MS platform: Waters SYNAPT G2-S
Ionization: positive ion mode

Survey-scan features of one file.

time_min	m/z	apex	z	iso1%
10.79	273.167	1.9e3	-	-
10.79	561.367	5.4e2	-	-
10.79	147.092	5.0e2	-	-
10.79	698.766	3.4e2	-	-
10.79	234.894	3.4e2	-	-
10.79	168.114	3.3e2	-	-
10.85	750.776	5.1e2	-	-
10.85	718.832	3.8e2	-	-
10.85	135.004	3.8e2	-	-
10.85	221.076	3.7e2	-	-
10.85	634.876	3.3e2	-	-
10.85	533.221	2.3e2	-	-
10.85	454.830	1.7e2	-	-
10.93	377.213	4.1e2	-	-
10.93	173.107	3.1e2	-	-
10.93	122.072	2.4e2	-	-
10.93	604.781	2.2e2	-	-
10.93	202.134	1.8e2	-	-
10.99	457.271	2.7e3	1	32
10.99	441.297	2.0e3	1	31
10.99	289.126	8.4e2	-	-
10.99	258.279	5.1e2	-	-
10.99	313.236	3.3e2	-	-
10.99	588.810	1.8e2	-	-
11.06	243.121	9.5e2	-	-
11.06	244.923	5.5e2	-	-
11.06	280.097	4.2e2	-	-
11.06	359.205	2.7e2	-	-
11.06	640.821	2.5e2	-	-
11.06	395.878	2.4e2	-	-
11.06	766.750	2.3e2	-	-
11.06	565.231	1.9e2	-	-
11.12	164.119	9.0e2	-	-
11.12	367.152	7.8e2	-	-
11.12	167.118	4.1e2	-	-
11.12	362.149	3.6e2	-	-
11.12	294.939	3.3e2	-	-
11.12	192.113	3.3e2	-	-
11.12	350.267	3.1e2	-	-
11.12	136.049	2.8e2	-	-
11.12	181.133	2.4e2	-	-
11.12	385.293	2.1e2	-	-
11.12	180.065	2.0e2	-	-
11.12	304.298	1.7e2	-	-
11.12	216.149	1.3e2	-	-
11.18	230.141	6.6e2	-	-
11.18	167.080	4.1e2	-	-
11.18	494.810	3.8e2	-	-
11.18	412.843	3.2e2	-	-
11.18	273.110	2.9e2	-	-
11.18	143.960	2.9e2	-	-
11.18	504.844	2.8e2	-	-
11.18	468.807	2.6e2	-	-
11.18	782.729	2.5e2	-	-
11.18	370.868	2.3e2	-	-
11.26	150.103	8.5e2	-	-
11.26	139.124	6.4e2	-	-
11.26	218.108	5.5e2	-	-
11.26	333.152	5.1e2	-	-
11.26	681.270	2.9e2	-	-
11.26	559.096	2.8e2	-	-
11.26	343.172	2.7e2	-	-
11.26	140.082	2.7e2	-	-
11.26	329.210	1.8e2	-	-
11.31	382.316	7.0e2	-	-
11.31	271.188	6.9e2	-	-
11.31	471.287	4.2e2	-	-
11.31	227.127	4.1e2	-	-
11.31	259.152	3.4e2	-	-
11.31	155.155	3.3e2	-	-
11.31	461.141	3.3e2	-	-
11.31	189.051	2.8e2	-	-
11.31	126.111	2.7e2	-	-
11.31	214.113	2.3e2	-	-
11.31	222.851	2.2e2	-	-
11.31	572.831	2.0e2	-	-
11.39	708.507	1.4e3	-	-
11.39	289.154	4.1e2	-	-
11.39	166.951	2.9e2	-	-
11.39	558.096	2.5e2	-	-
11.39	245.115	2.2e2	-	-
11.39	172.097	2.1e2	-	-
11.39	220.146	2.1e2	-	-
11.39	688.743	1.6e2	-	-
11.45	514.874	6.5e2	-	-
11.45	303.105	5.5e2	-	-
11.45	221.164	3.9e2	-	-
11.45	532.848	2.2e2	-	-
11.45	380.895	2.2e2	-	-
11.45	204.113	2.1e2	-	-
11.45	221.139	1.8e2	-	-
11.53	598.831	7.2e2	-	-
11.53	489.193	3.2e2	-	-
11.53	149.085	2.8e2	-	-
11.53	120.081	2.6e2	-	-
11.53	155.119	2.4e2	-	-
11.53	786.815	2.4e2	-	-
11.53	402.815	1.8e2	-	-
11.59	245.137	4.1e2	-	-
11.59	274.101	3.1e2	-	-
